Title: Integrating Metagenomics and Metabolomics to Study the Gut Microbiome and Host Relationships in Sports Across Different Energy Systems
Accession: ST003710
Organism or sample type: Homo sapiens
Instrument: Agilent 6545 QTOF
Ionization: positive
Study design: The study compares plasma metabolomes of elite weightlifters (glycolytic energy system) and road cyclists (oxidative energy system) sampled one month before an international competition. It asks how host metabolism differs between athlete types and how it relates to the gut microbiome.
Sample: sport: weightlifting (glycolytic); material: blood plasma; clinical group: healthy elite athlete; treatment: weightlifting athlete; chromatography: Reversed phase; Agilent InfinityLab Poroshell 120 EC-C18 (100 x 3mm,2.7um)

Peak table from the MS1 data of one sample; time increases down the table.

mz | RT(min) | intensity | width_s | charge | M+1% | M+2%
419.316 | 13.94 | 1.6e3 | 43 | - | - | -
115.964 | 13.94 | 1.5e3 | 52 | - | - | -
461.325 | 13.94 | 1.4e3 | 11 | - | - | -
823.540 | 13.94 | 1.4e3 | 23 | - | - | -
946.466 | 13.94 | 1.3e3 | 7 | - | - | -
249.185 | 13.94 | 1.2e3 | 10 | - | - | -
536.408 | 13.96 | 4.2e3 | 7 | - | - | -
770.569 | 13.96 | 3.3e3 | 13 | - | - | -
854.462 | 13.96 | 2.0e3 | 23 | 1 | 57 | -
835.661 | 13.96 | 1.3e3 | 35 | - | - | -
904.478 | 13.98 | 6.5e3 | 40 | 1 | 74 | -
619.492 | 13.98 | 3.4e3 | 16 | 1 | 48 | -
479.371 | 13.98 | 3.2e3 | 6 | - | - | -
491.373 | 13.98 | 2.2e3 | 6 | - | - | -
730.593 | 13.98 | 1.6e3 | 19 | - | - | -
932.500 | 13.98 | 1.4e3 | 23 | - | - | -
480.428 | 13.98 | 1.3e3 | 8 | - | - | -
866.528 | 13.98 | 1.3e3 | 6 | - | - | -
834.482 | 13.98 | 1.2e3 | 14 | - | - | -
706.477 | 13.99 | 2.5e3 | 6 | 1 | 50 | -
764.558 | 13.99 | 2.3e3 | 18 | - | - | -
509.381 | 14.01 | 4.5e3 | 6 | - | - | -
428.337 | 14.01 | 3.6e3 | 4 | - | - | -
885.499 | 14.01 | 2.2e3 | 20 | - | - | -
779.541 | 14.01 | 1.9e3 | 24 | - | - | -
717.556 | 14.01 | 1.7e3 | 64 | - | - | -
135.117 | 14.01 | 1.6e3 | 54 | - | - | -
177.113 | 14.01 | 1.4e3 | 27 | - | - | -
770.512 | 14.01 | 1.3e3 | 36 | - | - | -
450.320 | 14.03 | 4.1e3 | 7 | - | - | -
501.394 | 14.03 | 2.3e3 | 5 | - | - | -
386.400 | 14.03 | 2.2e3 | 6 | - | - | -
429.337 | 14.03 | 2.1e3 | 41 | - | - | -
114.091 | 14.03 | 1.7e3 | 51 | - | - | -
662.447 | 14.04 | 2.3e3 | 8 | - | - | -
504.345 | 14.04 | 1.8e3 | 21 | - | - | -
137.096 | 14.04 | 1.5e3 | 7 | - | - | -
584.488 | 14.04 | 1.4e3 | 8 | - | - | -
109.064 | 14.06 | 8.5e3 | 4 | - | - | -
169.086 | 14.06 | 7.5e3 | 4 | - | - | -
